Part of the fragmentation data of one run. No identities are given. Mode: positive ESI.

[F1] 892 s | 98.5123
major (above 25% of base peak): 96.0094, 87.0044. moderate (5-25%): 97.0106, 95.0131, 90.9467, 86.0073. minor (below 5%): 88.0044, 77.9992.

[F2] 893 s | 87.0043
major (above 25% of base peak): 87.0049, 86.0065. minor (below 5%): 86.9548, 86.9302.

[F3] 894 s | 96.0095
major (above 25% of base peak): 96.0109, 93.0119, 88.9522, 87.0053, 86.0078. moderate (5-25%): 90.9456.

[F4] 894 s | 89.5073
major (above 25% of base peak): 87.0044. moderate (5-25%): 86.0064, 77.9990.

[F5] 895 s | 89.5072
major (above 25% of base peak): 87.0043. moderate (5-25%): 86.0067, 77.9981.

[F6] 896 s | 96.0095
major (above 25% of base peak): 96.0074, 94.0129, 87.0047, 86.0070. moderate (5-25%): 84.9566.

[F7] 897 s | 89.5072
major (above 25% of base peak): 87.0041. moderate (5-25%): 86.0066. minor (below 5%): 77.9990.

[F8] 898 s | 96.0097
major (above 25% of base peak): 96.0097, 87.0048. moderate (5-25%): 90.9477, 86.0058, 77.9994.

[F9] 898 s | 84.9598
major (above 25% of base peak): 84.9609. moderate (5-25%): 82.9806, 77.9995.

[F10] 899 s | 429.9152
major (above 25% of base peak): 429.9175. moderate (5-25%): 427.9421, 427.4680, 426.9285, 284.9240, 207.0881, 133.0515, 129.1008, 110.0706, 86.0960, 84.0810. minor (below 5%): 427.8294, 427.5026, 427.4241, 425.3944, 423.9232, 423.0151, 413.0503, 396.1360, 386.1956, 385.7308, 365.8270, 299.0269, 194.1348, 183.1469, 136.0773, 114.0393, 87.0520.

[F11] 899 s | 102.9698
major (above 25% of base peak): 97.0291, 88.0235. moderate (5-25%): 102.9699, 90.9476, 90.0220, 84.9606, 80.0165, 79.0181. minor (below 5%): 101.0692, 101.0070, 94.0115, 91.9489, 91.0027, 89.0247, 82.0162.

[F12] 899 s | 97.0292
major (above 25% of base peak): 87.0043. moderate (5-25%): 90.9482, 86.0069, 77.9998. minor (below 5%): 95.0134, 88.0028, 82.9963.

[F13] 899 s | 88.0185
major (above 25% of base peak): 86.0056, 79.0178, 77.9985. moderate (5-25%): 86.0266, 83.9369, 81.9348, 77.0023.

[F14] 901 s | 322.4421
major (above 25% of base peak): 320.1791, 318.1831, 311.1722, 310.8376, 305.3812, 301.8318, 295.1817, 277.1410, 276.1049, 260.2021, 240.9177, 236.1379, 211.1454, 147.1122, 143.1214, 130.0869, 112.0860, 110.0725, 86.0970, 84.0777. moderate (5-25%): 320.0947, 314.6718, 311.8426, 306.7508, 300.3505, 274.1391, 207.0861.

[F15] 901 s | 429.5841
major (above 25% of base peak): 427.8916, 426.6977, 425.2419, 423.4620, 417.8215, 412.1111, 408.4643, 401.8189, 344.6899, 339.1414, 325.1252, 321.1303, 297.1534, 282.1381, 271.1302, 267.7231, 203.0423, 160.0441, 155.1933, 140.0770, 129.0995, 120.0829, 114.0382, 110.0706, 86.0972, 84.0802.

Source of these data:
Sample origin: Mus musculus
Instrument: maXis
Preparation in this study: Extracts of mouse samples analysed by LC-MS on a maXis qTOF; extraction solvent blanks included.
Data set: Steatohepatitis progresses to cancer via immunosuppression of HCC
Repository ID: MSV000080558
